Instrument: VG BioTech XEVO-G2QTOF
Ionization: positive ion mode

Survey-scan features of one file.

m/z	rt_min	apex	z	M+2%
499.191	3.49	5.5e2	-	-
130.048	3.49	4.1e2	-	-
389.213	3.49	3.7e2	-	-
151.075	3.49	2.3e2	-	-
535.139	3.49	1.9e2	-	-
121.105	3.49	1.8e2	-	-
193.122	3.49	1.6e2	-	-
830.283	3.51	2.0e2	-	-
481.128	3.53	2.2e2	-	-
131.085	3.53	2.2e2	-	-
710.198	3.53	2.0e2	-	-
217.160	3.53	1.7e2	-	-
670.227	3.53	1.4e2	-	-
465.158	3.55	4.6e2	-	-
173.129	3.55	3.8e2	-	-
636.218	3.55	2.4e2	-	-
871.228	3.55	2.4e2	-	-
249.152	3.55	2.4e2	-	-
127.038	3.55	2.1e2	-	-
550.259	3.55	1.8e2	-	-
151.111	3.55	1.3e2	-	-
181.047	3.56	3.5e2	-	-
133.100	3.56	2.8e2	-	-
709.212	3.56	2.5e2	-	-
145.100	3.56	2.0e2	-	-
139.111	3.56	1.5e2	-	-
531.160	3.56	1.2e2	-	-
158.961	3.58	4.9e2	-	-
549.163	3.58	4.5e2	-	-
205.121	3.58	3.9e2	-	-
519.201	3.58	2.8e2	-	-
219.104	3.58	2.6e2	-	-
153.092	3.58	1.4e2	-	-
551.282	3.58	1.3e2	-	-
169.124	3.62	3.5e2	-	-
201.148	3.62	2.2e2	-	-
130.966	3.62	1.8e2	-	-
155.107	3.64	3.4e2	-	-
251.164	3.64	2.0e2	-	-
223.133	3.65	4.3e2	-	-
588.266	3.65	4.0e2	-	-
409.129	3.65	2.8e2	-	-
709.200	3.65	1.9e2	-	-
623.268	3.65	1.6e2	-	-
167.070	3.65	1.6e2	-	-
682.231	3.66	2.3e2	-	-
375.071	3.66	1.8e2	-	-
707.272	3.66	1.4e2	-	-
348.120	3.66	1.1e2	-	-
123.116	3.68	3.5e2	-	-
648.222	3.68	3.5e2	-	-
181.120	3.68	2.8e2	-	-
499.144	3.68	2.4e2	-	-
523.186	3.68	2.2e2	-	-
604.252	3.68	1.9e2	-	-
125.095	3.68	1.1e2	-	-
625.155	3.70	4.7e2	-	-
183.138	3.70	4.7e2	-	-
391.085	3.70	4.3e2	-	-
694.220	3.70	3.2e2	-	-
294.103	3.70	3.0e2	-	-
147.048	3.70	2.3e2	-	-
195.066	3.70	2.0e2	-	-
181.089	3.70	1.7e2	-	-
432.267	3.72	3.5e2	-	-
195.138	3.72	2.3e2	-	-
241.144	3.72	1.9e2	-	-
145.101	3.72	1.3e2	-	-
193.119	3.72	1.2e2	-	-
727.253	3.72	1.2e2	-	-
613.178	3.76	2.9e2	-	-
235.172	3.76	2.1e2	-	-
149.095	3.76	2.1e2	-	-
852.293	3.76	1.6e2	-	-
638.246	3.78	4.6e2	-	-
495.195	3.78	1.8e2	-	-
449.110	3.79	5.1e2	-	-
339.108	3.79	5.0e2	-	-
181.084	3.79	3.2e2	-	-
145.050	3.79	2.6e2	-	-
459.212	3.79	2.1e2	-	-
209.080	3.79	1.6e2	-	-
517.120	3.81	1.5e2	-	-
1182.466	3.88	5.1e2	-	-
594.301	3.88	2.6e2	-	-
130.967	3.88	2.1e2	-	-
153.127	3.88	1.7e2	-	-
533.190	3.88	1.6e2	-	-
429.178	3.88	1.4e2	-	-
627.168	3.92	5.0e2	-	-
1099.461	3.92	2.0e2	-	-
139.113	3.92	2.0e2	-	-
511.192	3.95	3.2e2	-	-
627.193	3.95	2.9e2	-	-
293.099	3.95	1.9e2	-	-
251.139	3.97	4.1e2	-	-
549.244	3.97	3.3e2	-	-
251.163	3.97	3.2e2	-	-
606.280	4.01	5.3e2	-	-
163.147	4.01	5.2e2	-	-
537.285	4.01	3.2e2	-	-
147.116	4.01	3.0e2	-	-
125.095	4.01	1.8e2	-	-
182.986	4.01	1.7e2	-	-
549.266	4.01	1.7e2	-	-
330.135	4.03	4.3e2	-	-
579.210	4.03	4.2e2	-	-
597.182	4.03	3.0e2	-	-
121.101	4.03	1.7e2	-	-
265.154	4.03	1.6e2	-	-
193.121	4.03	1.2e2	-	-
285.122	4.05	2.7e2	-	-
839.301	4.05	2.3e2	-	-
165.127	4.05	1.7e2	-	-
153.093	4.05	1.5e2	-	-
175.148	4.07	5.4e2	-	-
588.247	4.07	3.2e2	-	-
491.173	4.07	2.5e2	-	-
707.291	4.07	1.9e2	-	-
227.162	4.09	4.7e2	-	-
135.115	4.09	4.6e2	-	-
193.158	4.09	3.9e2	-	-
135.080	4.09	2.8e2	-	-
149.132	4.14	5.0e2	-	-
625.170	4.14	4.5e2	-	-
110.020	4.14	2.7e2	-	-
521.252	4.14	2.0e2	-	-
573.201	4.14	1.4e2	-	-
654.259	4.16	3.0e2	-	-
221.154	4.18	3.8e2	-	-
130.967	4.18	3.1e2	-	-
265.149	4.18	2.5e2	-	-
205.123	4.18	2.3e2	-	-
251.134	4.18	2.3e2	-	-
724.269	4.18	1.5e2	-	-
369.121	4.20	2.1e2	-	-
325.111	4.20	2.0e2	-	-
165.094	4.20	1.8e2	-	-
669.237	4.20	1.6e2	-	-
949.346	4.20	1.6e2	-	-
504.260	4.22	4.8e2	-	-
192.151	4.22	3.6e2	-	-
581.224	4.22	2.8e2	-	-
413.182	4.22	1.9e2	-	-
253.181	4.22	1.4e2	-	-
695.271	4.26	2.2e2	-	-
217.158	4.26	1.8e2	-	-
620.277	4.26	1.6e2	-	-
163.108	4.26	1.3e2	-	-
672.273	4.27	3.0e2	-	-
636.232	4.27	2.8e2	-	-
235.167	4.27	2.4e2	-	-
339.100	4.27	2.2e2	-	-
167.034	4.27	2.0e2	-	-
161.132	4.27	1.5e2	-	-
545.201	4.29	5.6e2	-	-
474.186	4.29	2.6e2	-	-
530.213	4.29	2.2e2	-	-
708.242	4.29	1.7e2	-	-
840.330	4.29	1.1e2	-	-
628.172	4.30	4.6e2	-	-
529.200	4.30	3.4e2	-	-
805.312	4.30	3.1e2	-	-
387.203	4.30	2.9e2	-	-
545.271	4.30	2.5e2	-	-
643.168	4.30	2.3e2	-	-
463.128	4.30	2.0e2	-	-
197.117	4.30	1.6e2	-	-
373.136	4.30	1.2e2	-	-
493.177	4.32	3.8e2	-	-
637.244	4.32	2.6e2	-	-
674.265	4.32	1.3e2	-	-
135.078	4.32	1.2e2	-	-
119.084	4.32	1.1e2	-	-
149.134	4.34	4.3e2	-	-
496.288	4.34	2.8e2	-	-
552.224	4.34	1.8e2	-	-
652.254	4.34	1.7e2	-	-
670.250	4.34	1.5e2	-	-
673.262	4.34	1.5e2	-	-
267.159	4.34	1.1e2	-	-
371.144	4.34	1.1e2	-	-
158.961	4.38	5.2e2	-	-
705.235	4.38	5.0e2	-	-
275.201	4.38	4.4e2	-	-
535.214	4.38	4.1e2	-	-
177.053	4.38	2.2e2	-	-
837.298	4.38	2.0e2	-	-
237.184	4.38	1.4e2	-	-
181.088	4.38	1.4e2	-	-
251.138	4.40	4.8e2	-	-
852.278	4.40	4.3e2	-	-
775.283	4.40	3.6e2	-	-
233.114	4.40	1.9e2	-	-
531.234	4.40	1.3e2	-	-
139.110	4.41	1.3e2	-	-
606.266	4.42	4.8e2	-	-
605.251	4.42	3.0e2	-	-
724.220	4.42	3.0e2	-	-
725.267	4.42	1.4e2	-	-
